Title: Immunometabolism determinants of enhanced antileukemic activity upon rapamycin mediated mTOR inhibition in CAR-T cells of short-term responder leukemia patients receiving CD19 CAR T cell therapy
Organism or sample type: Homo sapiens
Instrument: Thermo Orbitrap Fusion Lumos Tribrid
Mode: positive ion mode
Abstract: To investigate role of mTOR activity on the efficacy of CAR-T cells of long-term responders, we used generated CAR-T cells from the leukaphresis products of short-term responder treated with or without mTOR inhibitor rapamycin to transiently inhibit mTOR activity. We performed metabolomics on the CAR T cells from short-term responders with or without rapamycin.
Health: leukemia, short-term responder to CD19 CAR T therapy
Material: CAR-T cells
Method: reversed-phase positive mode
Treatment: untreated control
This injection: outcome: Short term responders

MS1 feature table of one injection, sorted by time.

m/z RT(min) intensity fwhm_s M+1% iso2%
250.1438 16.40 6.0e5 11 - -
543.3156 16.40 4.5e5 7 - -
1223.3404 16.41 1.1e6 23 - -
213.1485 16.41 7.4e5 4 - -
215.1277 16.41 7.1e5 16 - -
1220.3432 16.42 1.1e6 32 - -
778.2295 16.42 7.4e5 12 - -
111.0440 16.42 5.7e5 5 - -
359.2060 16.42 5.5e5 6 - -
169.1222 16.42 5.2e5 12 - -
496.5087 16.43 7.1e5 5 - -
335.1466 16.43 6.4e5 6 - -
498.4518 16.43 1.1e6 8 - -
481.4251 16.43 9.1e5 13 - -
365.2341 16.43 6.9e5 8 - -
225.1486 16.43 5.2e5 4 - -
482.4047 16.43 4.5e5 6 - -
101.0597 16.44 6.6e5 48 - -
337.2738 16.44 6.6e5 20 - -
475.2513 16.44 5.7e5 5 - -
253.1048 16.44 5.6e5 5 - -
191.1067 16.44 5.5e5 9 - -
487.2150 16.44 5.2e5 4 - -
524.4677 16.45 6.2e5 7 - -
277.1792 16.45 5.5e5 9 - -
167.0702 16.45 5.4e5 5 - -
311.2220 16.45 5.2e5 11 - -
788.6085 16.45 4.5e5 3 - -
122.1014 16.46 1.4e6 6 - -
1150.3202 16.47 1.2e6 26 - -
681.4269 16.47 1.1e6 8 - -
237.1107 16.47 5.8e5 2 - -
161.1325 16.47 5.4e5 15 - -
506.2959 16.48 8.2e5 25 - -
149.1325 16.48 6.2e5 7 - -
145.1699 16.48 6.0e5 11 - -
513.2305 16.48 4.2e5 5 - -
1148.3227 16.49 2.2e6 41 - -
1146.3243 16.49 2.1e6 41 - -
1221.3442 16.49 1.2e6 45 - -
217.1047 16.49 9.9e5 47 - -
346.1859 16.49 8.8e5 14 - -
213.1485 16.49 7.1e5 9 - -
505.4616 16.49 7.1e5 18 - -
593.5988 16.49 5.1e5 7 - -
225.1488 16.49 5.1e5 2 - -
547.4714 16.49 5.0e5 8 - -
465.2844 16.49 4.7e5 9 - -
122.1006 16.50 1.3e6 11 - -
342.1606 16.50 7.8e5 16 - -
262.1649 16.50 7.1e5 10 - -
507.4408 16.50 6.7e5 11 - -
455.2631 16.50 6.4e5 10 - -
207.1380 16.50 6.4e5 13 - -
376.1966 16.50 5.4e5 3 - -
581.3309 16.50 5.2e5 7 - -
613.3193 16.50 5.1e5 3 - -
537.3041 16.50 4.8e5 8 - -
710.4906 16.52 1.1e6 8 - -
761.5876 16.52 7.1e5 9 - -
511.2880 16.52 5.1e5 5 - -
166.0863 16.52 5.0e5 7 - -
262.1799 16.52 4.8e5 5 - -
228.2324 16.52 6.8e5 16 - -
527.2830 16.52 6.7e5 15 - -
147.1168 16.52 6.6e5 17 - -
490.3015 16.52 6.5e5 5 - -
338.2174 16.52 6.4e5 8 - -
451.2682 16.52 6.3e5 6 - -
683.4637 16.52 5.9e5 6 - -
165.1135 16.53 1.0e6 22 - -
648.4258 16.53 9.3e5 9 - -
547.2724 16.53 7.1e5 12 - -
687.4146 16.54 8.8e5 5 - -
851.2513 16.54 8.7e5 18 - -
552.5355 16.54 7.3e5 16 - -
695.4430 16.55 1.5e6 7 - -
149.6184 16.55 1.5e6 4 - -
682.4592 16.55 1.4e6 7 - -
556.1720 16.55 8.9e5 4 - -
407.2044 16.55 8.5e5 38 - -
489.4667 16.55 8.3e5 11 - -
519.2768 16.55 7.8e5 10 - -
398.1869 16.55 6.1e5 4 - -
161.0961 16.56 7.8e5 25 - -
248.1701 16.56 7.0e5 17 - -
339.2160 16.56 4.9e5 5 - -
467.2251 16.57 9.7e5 39 - -
500.2543 16.57 5.5e5 4 - -
536.1653 16.58 2.1e6 8 45 29
696.4463 16.58 8.0e5 3 - -
344.2430 16.58 5.6e5 8 - -
624.5922 16.58 5.2e5 12 - -
1222.3412 16.59 1.3e6 28 - -
524.5038 16.59 1.3e6 7 46 -
411.2365 16.59 1.1e6 41 - -
547.4341 16.59 6.9e5 20 - -
460.2235 16.59 6.9e5 21 - -
507.4770 16.60 1.4e6 10 41 -
349.1623 16.60 7.0e5 10 - -
